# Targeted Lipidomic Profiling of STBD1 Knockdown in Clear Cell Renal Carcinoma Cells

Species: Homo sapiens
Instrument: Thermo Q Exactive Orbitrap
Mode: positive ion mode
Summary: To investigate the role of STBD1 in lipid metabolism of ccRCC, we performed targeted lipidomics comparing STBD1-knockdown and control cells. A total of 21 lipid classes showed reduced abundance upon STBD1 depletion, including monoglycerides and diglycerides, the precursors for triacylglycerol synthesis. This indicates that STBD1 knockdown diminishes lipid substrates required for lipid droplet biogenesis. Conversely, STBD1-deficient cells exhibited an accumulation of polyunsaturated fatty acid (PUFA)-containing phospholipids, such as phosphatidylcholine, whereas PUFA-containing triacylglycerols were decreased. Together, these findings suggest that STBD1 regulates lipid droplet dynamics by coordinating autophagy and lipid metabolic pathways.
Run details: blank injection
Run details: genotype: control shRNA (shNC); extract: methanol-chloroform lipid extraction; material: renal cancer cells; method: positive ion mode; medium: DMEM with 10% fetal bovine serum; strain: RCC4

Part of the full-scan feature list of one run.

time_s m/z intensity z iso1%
533 746.6051 2.3e5 - -
533 600.4670 1.7e5 - -
533 496.4211 1.2e5 - -
534 787.5938 5.2e5 - -
534 770.5103 5.1e5 - -
534 1523.1142 4.5e5 1 104
534 575.5856 4.4e5 - -
534 1148.8825 3.9e5 - -
534 612.5921 2.7e5 - -
534 775.0946 2.0e5 - -
534 283.2262 1.6e5 - -
536 775.5398 4.5e5 - -
536 506.4936 3.9e5 - -
536 811.6648 1.5e5 - -
537 836.5416 1.9e5 - -
537 796.5260 1.9e5 - -
537 834.5577 1.8e5 - -
537 290.2688 7.8e4 - -
538 655.5668 3.0e5 - -
538 738.5406 2.1e5 - -
538 764.5218 1.8e5 - -
538 840.5836 1.3e5 - -
540 911.5676 2.7e5 1 50
540 736.5278 1.5e5 1 46
540 785.0807 1.4e5 - -
540 900.5687 8.3e4 - -
540 712.5252 7.6e4 - -
540 1541.1248 7.2e4 - -
540 812.6692 6.6e4 - -
540 818.5090 5.2e4 - -
542 822.6004 2.4e5 1 50
542 860.5733 2.2e5 1 39
542 781.6461 1.8e5 - -
542 1563.1072 8.4e4 - -
542 424.4513 7.3e4 - -
542 804.5900 7.2e4 - -
542 551.5144 7.1e4 - -
542 852.5249 5.7e4 - -
543 788.5197 3.2e5 1 58
543 862.5528 1.8e5 1 44
543 810.5037 1.6e5 - -
543 271.2264 6.0e4 - -
543 811.5443 5.2e4 - -
543 837.5424 4.9e4 - -
543 338.0923 3.9e4 - -
543 439.3824 3.6e4 - -
545 579.5354 3.8e5 1 44
545 352.1082 9.1e4 - -
545 839.5652 8.7e4 - -
545 617.5517 8.6e4 - -
545 223.1689 7.5e4 - -
545 288.9217 6.1e4 - -
545 728.5199 5.0e4 - -
545 263.2367 3.4e4 - -
545 215.1279 2.3e4 - -
546 858.5605 7.0e4 1 85
546 808.5443 6.5e4 - -
546 600.4681 4.8e4 - -
546 822.5405 4.3e4 - -
546 849.6204 3.7e4 - -
548 776.5592 2.8e5 - -
548 710.5607 2.5e5 - -
548 755.5336 2.3e5 1 72
548 570.5470 2.1e5 1 32
548 554.5870 1.1e5 1 38
548 1509.1435 7.0e4 - -
548 428.3849 4.9e4 - -
548 556.4423 4.8e4 - -
548 283.1903 4.8e4 - -
548 819.5722 4.4e4 - -
548 527.4350 4.1e4 - -
548 758.0747 3.5e4 - -
548 740.5220 3.3e4 - -
548 234.2214 3.2e4 - -
548 246.2425 3.1e4 - -
548 761.6305 3.1e4 - -
550 453.2289 2.3e5 1 17
550 719.6060 1.9e5 1 45
550 764.5572 1.6e5 1 40
550 741.5890 9.1e4 - -
550 294.9515 4.1e4 - -
550 432.2382 4.0e4 - -
550 791.2777 3.8e4 - -
550 831.5708 3.8e4 - -
550 512.5041 2.9e4 - -
551 742.5736 5.5e5 1 45
551 909.5446 3.7e5 1 48
551 704.5230 2.1e5 1 47
551 703.5744 1.4e5 - -
551 977.5317 8.0e4 1 52
551 1521.0956 7.8e4 - -
551 1612.0865 7.1e4 - -
551 300.1444 5.2e4 - -
551 903.5311 5.0e4 - -
551 311.2579 4.1e4 - -
551 488.3951 3.5e4 - -
553 768.4940 4.5e5 1 34
553 597.6295 1.3e5 1 35
553 583.5090 1.2e5 - -
553 484.2825 1.2e5 - -
553 767.6285 1.1e5 1 45
553 1590.1074 1.0e5 - -
553 502.2931 1.0e5 - -
553 696.4939 9.5e4 - -
553 825.6490 9.1e4 1 52
553 1499.1155 8.2e4 - -
553 364.2608 7.9e4 - -
553 361.2735 7.9e4 - -
553 584.5126 7.9e4 - -
553 452.3946 7.0e4 - -
553 762.4799 6.9e4 - -
553 228.1955 5.2e4 - -
553 904.4676 4.4e4 - -
553 299.2580 3.9e4 - -
553 756.5913 3.3e4 - -
553 228.1048 3.3e4 - -
553 488.3009 2.9e4 - -
553 227.2002 2.6e4 - -
554 820.6218 5.4e5 1 51
554 860.6153 3.4e5 1 44
554 820.5827 2.2e5 1 53
554 476.3292 2.1e5 - -
554 406.3291 1.8e5 - -
554 538.5923 1.6e5 1 36
554 842.6051 1.5e5 - -
554 643.5664 1.2e5 - -
554 836.4804 9.7e4 1 54
554 872.5564 7.3e4 1 70
554 416.2148 6.8e4 - -
554 924.5704 5.9e4 1 87
554 1475.0668 5.5e4 - -
554 790.8065 5.2e4 - -
554 424.3632 4.7e4 - -
554 1547.1096 4.7e4 - -
554 502.3163 4.6e4 - -
554 229.1433 3.6e4 - -
554 283.2629 3.0e4 - -
556 912.6390 3.9e5 1 56
556 522.5977 1.7e5 - -
556 890.6569 1.7e5 - -
556 790.5364 7.0e4 - -
556 763.5471 5.0e4 - -
556 241.2159 4.0e4 - -
556 914.5400 3.6e4 - -
558 730.5390 4.6e5 1 44
558 794.5087 3.3e5 1 48
558 862.4950 8.7e4 - -
558 609.5246 6.7e4 1 43
558 752.5195 5.2e4 - -
558 852.4655 4.2e4 - -
558 358.3677 2.7e4 - -
559 555.5449 1.9e5 - -
559 533.5640 1.9e5 - -
559 592.5670 1.6e5 - -
559 554.5520 1.4e5 - -
559 834.5608 8.4e4 - -
559 468.4778 8.3e4 - -
559 874.5710 6.0e4 - -
561 631.5666 6.0e5 1 44
561 776.5590 4.8e5 - -
561 913.5778 1.7e5 - -
561 908.6223 1.4e5 - -
561 926.5856 1.0e5 - -
561 226.9512 4.2e4 - -
562 814.5108 1.7e5 - -
562 891.5968 1.5e5 1 75
562 676.5275 1.4e5 - -
562 1490.1126 1.3e5 - -
562 839.6263 1.0e5 - -
562 685.4361 8.1e4 - -
562 816.5108 7.9e4 - -
564 884.6144 3.7e5 - -
564 770.0614 3.6e5 - -
564 840.5271 3.0e5 1 84
564 704.5587 2.2e5 - -
564 1000.5628 1.8e5 - -
564 749.5285 9.6e4 - -
566 812.5426 5.0e5 - -
566 1516.1301 4.8e5 1 91
566 1150.3516 2.0e5 - -
566 774.5359 1.6e5 - -
567 1542.6476 4.1e5 - -
567 1550.1343 4.0e5 1 70
567 730.5740 3.2e5 - -
567 731.5781 2.4e5 - -
567 764.5436 1.4e5 - -
569 816.5770 3.6e5 - -
569 1573.1178 3.4e5 1 126
569 1514.1957 3.0e5 - -
569 1532.1538 2.4e5 - -
569 778.5696 2.3e5 - -
570 799.5441 5.9e5 1 40
570 1552.1362 4.4e5 1 120
570 1556.6577 2.7e5 - -
570 824.6172 1.9e5 - -
570 728.5508 1.7e5 - -
572 1175.3667 5.5e5 2 150
572 1555.1485 3.9e5 1 85
572 735.8388 3.0e5 - -
572 813.5473 2.9e5 - -
572 295.2267 1.0e5 - -
573 832.5845 4.7e5 1 64
575 1594.1796 6.1e5 1 97
575 816.6093 5.6e5 1 40
575 1347.1020 4.4e5 - -
575 551.5872 2.3e5 - -
575 1201.3789 2.2e5 2 111
575 804.5779 2.0e5 - -
575 1537.1400 1.7e5 - -
575 409.4025 1.5e5 - -
575 756.5869 1.1e5 - -
576 772.5247 3.9e5 1 42
576 776.5592 3.7e5 - -
576 777.5623 3.0e5 - -
576 813.9730 1.9e5 - -
576 844.6560 1.7e5 - -
576 1510.1206 1.3e5 - -
576 384.3467 7.1e4 - -
578 796.0775 6.2e5 - -
578 809.0845 4.0e5 - -
578 692.5237 3.9e5 - -
578 858.5977 3.3e5 1 79
578 702.5418 2.2e5 - -
578 619.5661 1.3e5 - -
578 841.5285 1.2e5 - -
578 755.5756 7.9e4 - -
580 825.5612 3.6e5 1 58
580 867.5445 3.2e5 1 49
580 866.5422 3.1e5 - -
580 884.6150 1.5e5 - -
580 918.5406 1.1e5 - -
580 944.5582 1.0e5 - -
580 870.5510 7.8e4 - -
580 780.5510 7.7e4 - -
580 424.3628 5.9e4 - -
580 1012.5464 5.5e4 - -
581 710.5931 4.0e5 1 53
581 792.5912 3.1e5 1 53
581 1536.1849 2.5e5 1 90
581 820.5838 2.2e5 1 83
581 893.5594 1.8e5 1 74
581 520.5819 1.1e5 - -
581 780.5877 6.1e4 - -
581 818.6389 6.0e4 - -
583 820.6452 3.4e5 1 53
583 586.5176 2.9e5 1 37
583 546.5249 2.3e5 - -
583 564.5358 1.5e5 - -
583 748.5272 1.5e5 1 49
583 548.5404 1.3e5 - -
583 554.5877 1.2e5 - -
583 439.2133 1.1e5 - -
583 253.2158 6.4e4 - -
583 230.2475 6.2e4 - -
584 818.6057 5.2e5 1 60
584 1548.0963 2.3e5 1 85
584 888.6485 1.8e5 1 50
584 842.6275 1.6e5 - -
584 1522.0829 1.1e5 - -
584 584.4746 4.8e4 - -
586 755.6063 3.1e5 1 39
586 762.5022 2.9e5 1 56
586 395.4051 8.8e4 - -
588 577.5185 5.3e5 1 37
588 688.5284 3.5e5 1 37
588 1526.1143 1.9e5 1 94
588 795.6088 1.8e5 - -
588 1575.1164 1.5e5 1 90
588 809.6498 1.3e5 - -
588 267.1951 9.2e4 - -
588 910.6311 5.9e4 - -
589 627.5350 3.6e5 1 33
589 758.6061 3.5e5 - -
589 1552.1295 2.3e5 1 81
589 1462.8775 2.1e5 1 68
589 1462.0876 1.8e5 - -
589 1530.1476 1.3e5 1 73
589 1504.1356 1.1e5 1 101
589 286.2378 8.0e4 - -
589 817.7975 7.8e4 - -
589 283.1750 6.6e4 - -
589 252.2038 6.1e4 - -
590 400.3975 6.0e5 2 51
590 663.3954 6.0e5 1 50
590 531.4984 5.3e5 2 81
590 726.4631 3.6e5 1 41
590 1440.8933 2.9e5 1 92
590 780.5684 2.6e5 - -
590 1534.0811 2.6e5 - -
590 638.6088 2.4e5 - -
590 1556.0638 1.8e5 - -
590 1550.1044 1.7e5 1 80
590 1532.0669 1.5e5 1 87
590 714.5434 1.3e5 - -
590 1484.0738 1.1e5 - -
590 452.3945 9.9e4 - -
590 255.1951 7.9e4 - -
590 555.5915 6.0e4 - -
592 1488.1004 3.8e5 1 103
592 1510.0831 3.4e5 1 91
592 816.5508 2.9e5 1 34
592 782.5093 1.3e5 - -
593 562.4554 5.2e5 2 101
593 1263.8317 5.0e5 1 64
593 1285.8139 3.1e5 1 58
593 799.7878 2.0e5 - -
593 759.6095 1.6e5 - -
593 1574.1118 1.4e5 - -
593 630.6197 1.1e5 - -
593 850.6317 7.7e4 - -
595 856.5059 1.8e5 - -
595 877.5755 1.1e5 - -
595 520.5818 7.0e4 - -
595 645.5819 5.7e4 - -
595 703.5756 5.0e4 - -
595 536.1656 4.4e4 - -
595 277.2163 4.3e4 - -
597 842.6036 4.2e5 1 48
597 1237.8160 1.6e5 1 92
597 1259.7981 1.1e5 - -
597 559.5182 9.1e4 - -
597 884.6151 8.6e4 1 61
597 893.5598 6.7e4 1 59
597 407.3331 5.8e4 - -
597 868.5465 5.5e4 - -
597 846.6325 5.1e4 1 74
597 246.2426 3.3e4 - -
598 1102.0460 4.0e5 1 82
598 537.5362 2.5e5 1 31
598 578.4915 1.6e5 - -
598 584.5736 1.4e5 - -
598 638.6571 9.8e4 - -
598 522.5251 9.5e4 - -
600 590.5492 3.2e5 1 43
600 765.6428 1.3e5 1 33
600 750.5916 1.1e5 - -
600 804.5787 6.9e4 - -
600 892.5563 3.7e4 - -
600 234.2217 3.0e4 - -
601 888.5109 1.2e5 - -
601 754.7284 1.2e5 - -
601 902.5873 8.7e4 1 72
601 761.5525 3.2e4 - -
601 225.1848 2.5e4 - -
603 820.5237 3.9e5 1 49
603 956.4979 4.5e4 - -
603 878.4814 3.5e4 - -
603 263.2369 2.7e4 - -
603 304.3000 2.6e4 - -
604 838.6329 5.7e5 1 57
604 726.5437 4.2e5 1 48
604 864.5710 2.2e5 1 45
604 816.5876 1.4e5 1 54
604 834.5612 7.7e4 - -
604 854.5424 7.6e4 1 61
604 881.5607 6.5e4 1 45
604 749.5295 4.5e4 - -
604 802.5798 4.4e4 - -
604 776.7720 4.4e4 - -
604 781.6450 3.8e4 - -
604 805.5812 2.9e4 - -
604 251.1641 2.7e4 - -
604 358.3682 2.3e4 - -
606 640.6245 1.7e5 1 41
606 538.5930 1.4e5 - -
606 421.4014 1.4e5 - -
606 890.5864 1.2e5 1 39
606 605.6347 1.1e5 - -
606 839.5789 4.9e4 - -
606 770.5093 3.6e4 - -
606 932.5604 3.4e4 - -
608 771.6090 5.5e5 - -
608 730.6199 3.2e5 1 54
608 508.5823 1.6e5 - -
608 845.6233 1.6e5 - -
608 860.6157 1.6e5 1 54
608 880.5565 4.1e4 - -
608 878.5474 3.6e4 - -
608 265.1797 3.6e4 - -
608 679.4707 3.5e4 - -
608 309.2060 3.2e4 - -
609 574.5178 5.1e5 1 38
609 792.5888 3.4e5 1 47
609 534.5252 2.7e5 1 32
609 848.6537 1.7e5 1 71
609 810.5589 1.7e5 1 55
609 663.4953 1.6e5 1 43
609 1468.9267 1.5e5 1 73
609 552.5359 1.3e5 1 45
609 607.5666 1.2e5 1 30
609 1490.9073 1.1e5 1 86
609 658.5412 9.8e4 - -
609 828.6332 8.8e4 - -
609 870.6353 5.1e4 1 57
609 907.5762 3.8e4 - -
611 633.5825 4.1e5 1 40
611 562.5177 2.4e5 - -
611 758.5430 1.6e5 1 50
611 915.5940 1.3e5 1 75
611 893.6120 1.2e5 1 48
